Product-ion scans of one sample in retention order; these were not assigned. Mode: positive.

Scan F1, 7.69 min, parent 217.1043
<m_z>129.060 133.928 133.969 140.007 143.006 151.935 153.933 169.984 173.998 174.959 192.966 193.923 194.984 208.111 209.029 210.000 212.996 217.104</m_z>
<I>10 30 16 16 15 11 15 11 9 13 21 10 12 12 9 8 8 100</I>

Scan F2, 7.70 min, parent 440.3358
<m_z>85.027 114.923 119.083 219.205 248.127 251.136 339.896 361.956 369.016 385.028 393.061 399.109 410.270 426.692 437.999 438.237 438.331 440.337</m_z>
<I>27 3 3 3 4 4 3 5 3 4 3 3 3 3 3 3 3 100</I>

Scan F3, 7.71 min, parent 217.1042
<m_z>83.049 98.973 116.993 127.059 134.968 135.931 140.992 141.879 142.156 143.960 149.007 152.058 153.935 155.974 174.954 180.096 217.103</m_z>
<I>9 12 12 10 8 12 8 5 7 16 5 14 8 10 9 15 100</I>

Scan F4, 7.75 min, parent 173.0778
<m_z>96.936 97.937 120.957 125.961 132.954 143.079 145.138 149.955 150.012 151.045 154.963 156.009 166.013 173.077</m_z>
<I>7 5 6 4 7 8 11 16 14 5 6 5 8 100</I>

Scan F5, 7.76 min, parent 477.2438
<m_z>95.082 122.025 151.981 153.977 155.086 164.896 166.064 214.087 241.030 242.037 268.116 283.175 327.094 335.269 356.231 424.090 431.240 477.241</m_z>
<I>6 9 21 9 6 6 7 7 32 9 6 7 6 7 8 6 7 100</I>

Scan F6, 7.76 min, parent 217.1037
<m_z>115.955 131.031 132.060 132.952 133.928 135.923 138.922 140.014 145.920 150.982 151.979 169.034 173.982 184.024 195.105 208.051 217.104</m_z>
<I>8 8 9 7 15 6 9 14 7 10 5 6 6 7 8 6 100</I>

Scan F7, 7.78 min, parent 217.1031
<m_z>91.055 92.905 98.975 128.001 130.999 132.956 133.928 142.951 143.083 143.957 159.016 163.026 174.952 174.985 176.952 192.961 194.980 217.104</m_z>
<I>8 5 9 7 8 8 20 8 5 10 7 10 11 6 5 5 5 100</I>

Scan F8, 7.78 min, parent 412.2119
<m_z>111.040 119.084 122.026 133.067 135.075 145.967 156.967 164.036 166.030 184.074 231.169 253.091 271.259 281.135 298.100 327.211 337.219 371.267</m_z>
<I>4 100 9 4 8 4 4 41 8 5 7 5 5 6 5 5 5 4</I>

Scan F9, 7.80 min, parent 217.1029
<m_z>80.950 132.955 133.927 140.002 142.950 150.062 156.983 160.990 174.897 176.974 179.079 193.968 193.996 194.076 198.019 198.076 215.094 217.102</m_z>
<I>6 8 12 6 5 7 8 6 5 5 7 7 14 11 6 6 8 100</I>

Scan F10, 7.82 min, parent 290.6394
<m_z>80.948 81.033 91.052 104.109 113.984 124.995 136.928 141.897 162.944 177.122 178.940 186.028 192.951 226.039 240.079 258.141 281.701 283.314</m_z>
<I>34 29 32 100 38 47 27 27 49 26 31 38 54 39 28 29 31 35</I>

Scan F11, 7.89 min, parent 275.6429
<m_z>93.067 95.085 109.098 183.025 184.078 188.924 196.931 198.138 214.942 219.216 238.967 239.154 240.098 240.856 252.955 256.005 265.124 274.131</m_z>
<I>13 17 18 13 18 13 16 13 20 13 14 17 100 15 25 28 18 18</I>

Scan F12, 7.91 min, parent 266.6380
<m_z>86.096 112.989 118.920 120.023 135.118 136.931 137.172 147.951 154.940 162.945 167.042 180.956 184.073 198.942 210.964 222.149 236.080 240.097</m_z>
<I>26 29 33 22 18 43 23 20 33 57 53 26 100 18 18 20 24 27</I>

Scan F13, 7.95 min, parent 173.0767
<m_z>114.941 125.961 131.928 151.067 173.077</m_z>
<I>6 6 15 7 100</I>

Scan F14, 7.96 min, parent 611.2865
<m_z>223.123 238.106 251.111 253.126 271.113 297.123 298.128 299.132 325.152 326.159 330.160 420.208 435.176 450.204 524.232 535.242 537.245 611.285</m_z>
<I>3 3 2 3 4 36 6 2 18 4 6 2 5 4 3 2 4 100</I>

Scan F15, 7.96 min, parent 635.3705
<m_z>81.068 104.105 161.090 175.155 198.080 221.131 262.118 324.783 361.290 413.267 461.494 470.157 562.579 593.891 632.992 633.285 633.365 635.370</m_z>
<I>5 7 5 6 6 7 6 7 9 9 7 5 5 6 8 6 13 100</I>

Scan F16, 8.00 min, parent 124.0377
<m_z>80.051 96.040 106.028 107.853 113.963 122.017 124.038</m_z>
<I>4 2 2 4 13 2 100</I>

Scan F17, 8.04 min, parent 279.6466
<m_z>104.105 105.113 124.998 131.000 136.930 140.996 149.020 158.040 180.994 181.029 184.072 193.104 235.086 240.099 241.103 245.082 250.115 271.978</m_z>
<I>31 12 42 14 29 14 12 23 12 20 61 12 12 100 19 12 13 15</I>

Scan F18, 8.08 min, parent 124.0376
<m_z>82.944 99.940 113.962 115.967 122.023 124.038</m_z>
<I>3 2 9 3 3 100</I>

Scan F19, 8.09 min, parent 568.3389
<m_z>86.094 124.999 146.981 184.072 185.075 385.274 386.268 507.246 550.332 566.320 568.340</m_z>
<I>1 3 2 100 4 8 1 2 2 6 55</I>

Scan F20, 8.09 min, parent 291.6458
<m_z>104.107 134.109 139.027 147.056 160.028 171.991 180.958 184.067 199.227 200.914 226.008 238.103 240.101 242.241 249.177 251.043 257.169 258.842</m_z>
<I>35 32 34 27 36 34 32 66 26 31 34 28 100 29 32 35 29 29</I>

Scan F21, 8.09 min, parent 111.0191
<m_z>77.998 78.996 83.995 87.003 88.004 89.000 96.007 97.008 98.006 99.012 99.944 100.011 100.030 109.018</m_z>
<I>23 14 5 48 100 11 16 78 31 18 7 19 12 19</I>

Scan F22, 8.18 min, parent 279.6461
<m_z>83.084 86.097 112.988 118.917 131.002 134.075 154.947 158.035 162.946 167.047 180.954 184.072 192.957 198.968 228.974 233.943 240.096 271.142</m_z>
<I>11 14 30 23 22 12 9 10 21 29 11 100 39 14 10 13 13 17</I>

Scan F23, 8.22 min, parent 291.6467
<m_z>79.051 88.039 95.084 104.104 112.987 119.086 136.927 137.097 158.037 162.947 180.959 181.032 184.073 198.963 232.076 240.098 269.140 273.011</m_z>
<I>26 32 21 37 28 24 21 23 22 39 23 32 100 24 25 56 33 27</I>

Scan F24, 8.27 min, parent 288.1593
<m_z>95.083 112.984 124.993 136.928 140.991 148.113 159.036 171.080 180.944 184.073 185.087 240.100 267.761 267.845 268.149 276.882 277.152 286.305</m_z>
<I>7 6 13 13 7 8 7 6 7 80 8 85 7 10 63 11 100 7</I>

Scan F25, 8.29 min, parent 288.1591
<m_z>104.106 127.007 136.928 149.010 172.954 184.070 198.966 215.057 222.020 224.106 240.101 241.100 247.122 267.846 268.149 277.154 278.162 286.162</m_z>
<I>8 10 19 9 10 68 8 8 13 12 100 9 10 14 48 91 8 25</I>

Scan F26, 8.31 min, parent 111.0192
<m_z>77.997 78.998 79.989 87.003 88.003 88.025 91.999 97.009 98.996 99.014 99.937 100.013 100.034 109.017</m_z>
<I>21 18 20 100 92 15 11 50 17 30 9 37 20 42</I>

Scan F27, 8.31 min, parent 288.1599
<m_z>86.094 124.997 139.009 181.026 184.077 185.009 192.954 212.235 240.100 268.151 271.206 273.012 276.081 276.878 277.145 279.151 281.901 285.154</m_z>
<I>49 65 82 53 65 59 80 75 100 55 57 65 80 57 100 65 53 61</I>

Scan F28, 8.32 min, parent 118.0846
<m_z>94.942 113.962 118.084</m_z>
<I>11 11 100</I>

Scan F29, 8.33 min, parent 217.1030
<m_z>97.977 98.964 133.926 150.968 151.940 153.933 155.955 157.075 167.031 169.983 171.949 171.975 173.961 174.948 190.957 191.139 194.988 217.105</m_z>
<I>13 9 10 9 15 8 9 7 9 8 11 8 7 7 7 9 8 100</I>

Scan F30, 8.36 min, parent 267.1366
<m_z>118.916 136.931 154.943 157.103 172.955 174.903 176.941 192.956 193.962 210.967 213.951 226.097 228.980 243.913 247.124 256.130 257.868 265.130</m_z>
<I>29 100 46 8 23 7 11 20 10 53 12 7 34 9 17 27 8 9</I>

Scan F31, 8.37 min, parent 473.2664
<m_z>118.917 136.929 154.941 192.957 308.944 313.275 353.268 364.973 415.223 433.231 434.234 442.740 443.234 449.198 451.751 452.245 467.203 473.268</m_z>
<I>9 21 8 9 15 45 7 9 19 100 14 17 7 25 15 8 10 65</I>

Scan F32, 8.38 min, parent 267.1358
<m_z>104.106 118.920 136.927 148.970 149.010 154.941 172.949 184.072 192.959 194.131 198.965 202.897 210.962 220.025 228.977 256.128 263.086 265.133</m_z>
<I>31 32 100 13 13 65 24 29 38 14 13 18 36 16 34 40 14 56</I>

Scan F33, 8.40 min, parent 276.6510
<m_z>97.100 113.132 170.914 171.132 195.947 199.943 203.952 226.941 230.944 231.965 237.988 239.239 240.096 256.000 256.019 258.011 268.143 273.996</m_z>
<I>78 47 59 47 88 61 45 48 52 47 61 59 100 70 75 62 95 56</I>

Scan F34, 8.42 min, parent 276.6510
<m_z>81.073 95.083 104.104 127.146 156.019 164.947 182.917 184.072 192.956 206.915 214.935 231.909 237.992 240.092 259.010 268.147 272.991 274.015</m_z>
<I>59 100 46 35 42 42 48 80 65 35 35 37 69 41 37 58 82 69</I>

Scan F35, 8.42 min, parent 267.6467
<m_z>86.098 104.105 112.989 118.919 124.999 131.003 136.929 154.941 158.039 162.946 180.957 184.073 192.957 198.967 210.964 222.015 228.978 240.095</m_z>
<I>19 58 70 29 34 19 25 19 15 30 22 100 56 27 28 16 24 36</I>

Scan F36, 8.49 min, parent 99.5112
<m_z>87.004 97.009 98.003</m_z>
<I>100 82 75</I>

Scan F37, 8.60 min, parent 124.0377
<m_z>78.035 80.050 81.014 95.952 99.944 113.960 115.966 124.037</m_z>
<I>6 3 1 3 1 10 3 100</I>

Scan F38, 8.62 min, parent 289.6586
<m_z>81.070 125.000 155.033 184.072 196.927 209.934 237.989 240.099 241.102 247.242 256.001 256.023 265.251 269.011 274.006 279.132 280.134 288.140</m_z>
<I>10 17 11 34 8 10 24 100 22 12 10 20 11 11 13 12 10 9</I>

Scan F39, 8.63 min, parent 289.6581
<m_z>79.052 81.067 97.100 124.998 165.026 181.025 184.072 196.930 237.990 240.096 240.950 241.101 256.008 265.255 268.998 270.014 270.972 282.026</m_z>
<I>15 18 16 24 20 16 66 21 44 100 13 27 35 20 12 25 13 13</I>

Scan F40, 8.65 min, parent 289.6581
<m_z>81.068 97.100 104.104 154.995 181.023 184.071 196.925 214.936 237.988 240.098 252.951 256.004 258.017 261.131 265.258 270.966 280.133 282.014</m_z>
<I>10 10 15 13 11 36 12 11 27 100 9 16 12 10 11 10 20 16</I>

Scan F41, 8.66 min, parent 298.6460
<m_z>104.101 118.919 154.942 163.012 163.152 176.046 180.957 184.074 188.922 208.175 210.966 240.088 241.034 259.070 263.242 289.894 290.171 296.073</m_z>
<I>31 39 34 48 32 33 29 100 30 30 40 35 34 30 35 31 71 36</I>

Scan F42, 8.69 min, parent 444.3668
<m_z>85.027 121.062 144.103 145.049 146.053 184.073 191.139 259.078 281.156 305.116 315.178 380.225 413.153 421.790 427.299 437.190 442.201 444.370</m_z>
<I>21 5 3 4 3 3 3 3 3 4 6 3 3 3 5 4 3 100</I>

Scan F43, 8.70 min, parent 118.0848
<m_z>104.939 118.085</m_z>
<I>4 100</I>

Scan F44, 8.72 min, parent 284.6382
<m_z>135.120 136.931 154.941 155.066 158.962 172.955 178.996 191.177 197.112 230.869 234.929 235.064 239.080 243.879 254.038 254.256 259.894 268.948</m_z>
<I>29 100 60 29 35 29 32 29 31 62 32 36 31 30 30 43 34 31</I>

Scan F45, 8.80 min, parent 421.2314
<m_z>85.027 86.096 146.978 155.064 167.023 184.072 200.034 207.176 221.056 263.230 274.169 293.179 295.204 321.140 337.193 365.268 419.183 421.232</m_z>
<I>3 3 12 3 3 8 3 3 6 3 3 3 4 19 4 7 24 100</I>

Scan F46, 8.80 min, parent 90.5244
<m_z>78.999 83.995 87.004 88.002</m_z>
<I>29 17 100 46</I>

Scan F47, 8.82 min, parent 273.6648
<m_z>86.097 104.107 118.919 136.931 142.958 152.140 154.939 162.948 166.072 166.963 175.949 176.945 182.910 184.072 192.957 196.201 252.129 272.139</m_z>
<I>28 100 65 83 52 41 54 67 29 30 36 33 33 82 59 30 42 37</I>

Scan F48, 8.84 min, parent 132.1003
<m_z>86.096 87.099 90.901 91.053 97.016 100.008 111.020 113.012 113.962 115.968 121.965 132.100</m_z>
<I>36 5 8 6 7 8 14 6 10 4 5 100</I>

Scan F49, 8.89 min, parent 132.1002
<m_z>83.994 86.096 99.060 111.021 132.100</m_z>
<I>11 69 8 6 100</I>

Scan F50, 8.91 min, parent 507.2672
<m_z>104.106 124.999 144.078 159.071 176.991 184.075 195.002 196.007 269.041 313.275 314.267 367.324 382.017 414.244 415.219 433.239 481.225 507.270</m_z>
<I>7 2 3 2 13 3 16 2 2 6 3 2 3 2 9 4 3 100</I>

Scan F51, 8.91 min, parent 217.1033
<m_z>131.074 133.930 135.927 137.919 140.000 145.089 150.098 156.982 174.954 175.955 177.022 187.133 192.984 195.108 201.112 204.047 210.008 217.100</m_z>
<I>7 17 6 5 8 5 7 3 11 7 5 7 6 9 4 9 6 100</I>

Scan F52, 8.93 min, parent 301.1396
<m_z>111.117 167.075 184.072 192.956 216.908 223.092 234.107 258.934 262.125 262.320 275.138 278.053 279.926 284.171 294.955 299.132 299.193 301.139</m_z>
<I>5 5 6 12 13 5 6 6 7 7 8 6 5 5 6 11 8 100</I>

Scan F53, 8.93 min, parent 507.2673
<m_z>103.037 113.053 176.992 184.071 195.002 268.939 313.276 339.292 365.303 366.302 367.285 441.019 468.260 475.199 488.328 488.738 505.317 507.271</m_z>
<I>6 10 10 6 6 5 25 13 22 7 5 6 5 5 7 6 8 100</I>

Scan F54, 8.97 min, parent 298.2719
<m_z>105.043 107.085 118.919 139.057 140.920 151.038 156.891 165.972 192.959 195.092 210.966 263.235 275.924 276.121 276.935 279.221 279.241 281.249</m_z>
<I>39 97 43 41 57 39 56 89 39 70 100 49 48 59 51 43 61 79</I>

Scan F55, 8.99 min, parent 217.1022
<m_z>81.043 133.933 135.924 151.934 152.898 152.979 153.932 174.954 176.948 182.865 192.873 192.972 195.055 210.990 217.103</m_z>
<I>7 21 12 8 7 5 11 9 8 4 6 8 12 12 100</I>

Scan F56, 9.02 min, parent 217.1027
<m_z>109.099 133.927 135.928 136.968 142.053 153.129 170.008 174.959 181.101 190.977 194.957 209.982 212.852 217.104</m_z>
<I>9 36 5 6 5 14 8 13 8 6 8 9 8 100</I>

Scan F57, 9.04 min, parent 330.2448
<m_z>153.014 162.947 166.023 172.989 184.072 226.252 227.248 240.096 241.185 256.000 267.275 284.242 285.256 307.666 309.164 311.179 315.972 330.245</m_z>
<I>8 9 8 16 16 15 11 66 10 17 11 15 8 22 11 11 8 100</I>

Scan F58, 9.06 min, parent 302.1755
<m_z>88.040 124.999 135.913 136.932 139.050 141.166 184.071 198.966 210.865 211.955 235.043 240.106 245.868 261.152 276.861 282.156 291.164 291.680</m_z>
<I>14 20 10 18 10 12 100 16 10 13 20 44 10 19 10 46 43 15</I>

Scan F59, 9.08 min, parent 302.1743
<m_z>86.053 88.044 112.989 113.134 136.935 141.167 149.034 177.019 184.069 201.131 210.965 240.098 241.096 280.907 282.168 283.176 291.177 291.693</m_z>
<I>16 27 18 14 20 21 20 15 73 16 14 100 16 20 59 25 74 23</I>

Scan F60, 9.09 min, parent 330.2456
<m_z>79.053 86.094 162.093 170.002 191.025 200.124 226.250 234.139 240.098 241.869 269.927 277.333 284.236 287.924 292.260 309.159 328.190 330.246</m_z>
<I>11 11 12 14 11 11 14 13 36 12 12 14 14 12 11 11 16 100</I>

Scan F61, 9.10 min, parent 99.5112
<m_z>77.997 87.002 88.001 90.000 97.008 98.006</m_z>
<I>53 52 75 18 100 32</I>

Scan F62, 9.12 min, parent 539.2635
<m_z>173.078 241.133 253.132 254.135 255.138 299.138 300.140 341.305 411.019 412.015 498.493 507.495 510.001 536.365 537.253 537.334 537.361 539.266</m_z>
<I>3 3 100 13 2 21 3 5 10 3 4 3 3 7 3 3 3 34</I>

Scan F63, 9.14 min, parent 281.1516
<m_z>95.085 113.963 118.919 136.931 154.940 155.086 156.887 162.948 172.950 176.920 190.963 192.956 210.974 228.978 261.135 269.850 278.840 279.146</m_z>
<I>12 11 37 100 42 11 15 16 46 11 19 31 22 38 22 13 11 24</I>

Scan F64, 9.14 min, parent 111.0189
<m_z>77.997 78.998 87.003 88.003 93.001 96.007 97.010 98.000 99.011 99.992 100.961 101.010 101.106 106.015 109.019</m_z>
<I>30 11 78 100 10 39 61 10 13 7 8 17 4 20 9</I>

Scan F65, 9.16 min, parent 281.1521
<m_z>118.920 135.001 136.929 154.940 157.060 181.159 184.073 192.956 194.973 210.961 216.906 228.975 240.259 241.904 246.988 261.139 269.776 279.148</m_z>
<I>68 18 100 27 17 16 16 53 17 54 20 40 19 23 47 21 22 38</I>

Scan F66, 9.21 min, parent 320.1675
<m_z>104.105 114.993 130.087 136.935 149.032 150.048 184.071 237.997 240.095 251.988 273.009 281.886 283.174 291.172 307.160 309.165 314.033 320.164</m_z>
<I>41 17 17 21 23 17 78 17 47 27 22 18 20 100 20 28 40 32</I>

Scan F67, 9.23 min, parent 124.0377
<m_z>78.034 80.052 81.068 92.106 113.960 116.970 124.038</m_z>
<I>2 2 2 2 6 1 100</I>

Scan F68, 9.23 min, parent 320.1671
<m_z>83.087 88.040 109.102 131.996 136.930 162.946 166.054 184.072 210.961 291.167 296.049 297.684 299.672 300.172 309.164 309.710 311.151 318.184</m_z>
<I>25 16 16 25 26 25 18 33 30 100 21 30 17 28 40 18 18 18</I>

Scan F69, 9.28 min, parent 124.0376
<m_z>75.946 83.058 113.961 124.038</m_z>
<I>1 1 2 100</I>

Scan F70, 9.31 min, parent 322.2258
<m_z>88.038 112.026 118.920 131.000 136.929 165.859 192.966 209.031 210.962 217.129 228.971 283.137 285.171 292.339 300.677 303.197 320.226 322.226</m_z>
<I>12 6 6 9 9 6 5 5 5 14 8 13 13 6 5 9 10 100</I>

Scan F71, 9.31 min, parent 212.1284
<m_z>85.051 95.082 97.100 122.025 123.079 130.084 130.970 131.000 149.012 155.056 166.975 169.071 171.006 171.047 171.100 180.113 189.115 198.120</m_z>
<I>8 14 8 8 9 10 7 100 38 8 8 7 7 10 10 32 42 51</I>

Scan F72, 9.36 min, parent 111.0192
<m_z>77.998 78.999 83.000 84.000 87.002 88.003 88.077 89.001 96.008 97.008 97.997 100.028 106.016 109.025</m_z>
<I>28 28 13 11 100 92 12 24 16 54 21 13 8 20</I>

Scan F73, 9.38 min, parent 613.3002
<m_z>104.106 174.152 184.072 208.102 253.128 299.176 327.075 327.170 328.178 329.190 341.298 411.279 434.278 438.806 513.244 551.142 563.763 610.278</m_z>
<I>6 8 9 7 7 7 7 100 29 15 12 6 7 7 7 6 8 8</I>

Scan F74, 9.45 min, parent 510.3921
<m_z>104.105 124.998 165.162 184.072 214.837 299.160 378.826 389.326 421.231 422.176 449.759 463.405 464.059 486.672 495.428 507.149 508.378 510.394</m_z>
<I>81 16 6 43 6 8 6 7 7 6 8 9 6 8 14 8 30 100</I>

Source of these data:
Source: Mus musculus
Instrument: Bruker impact HD (Q-TOF)
Preparation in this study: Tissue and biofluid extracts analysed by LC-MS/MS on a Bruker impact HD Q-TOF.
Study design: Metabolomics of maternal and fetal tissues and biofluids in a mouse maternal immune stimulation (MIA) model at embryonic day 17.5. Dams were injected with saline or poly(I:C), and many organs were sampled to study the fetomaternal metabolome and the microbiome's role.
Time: embryonic day 17.5
Title: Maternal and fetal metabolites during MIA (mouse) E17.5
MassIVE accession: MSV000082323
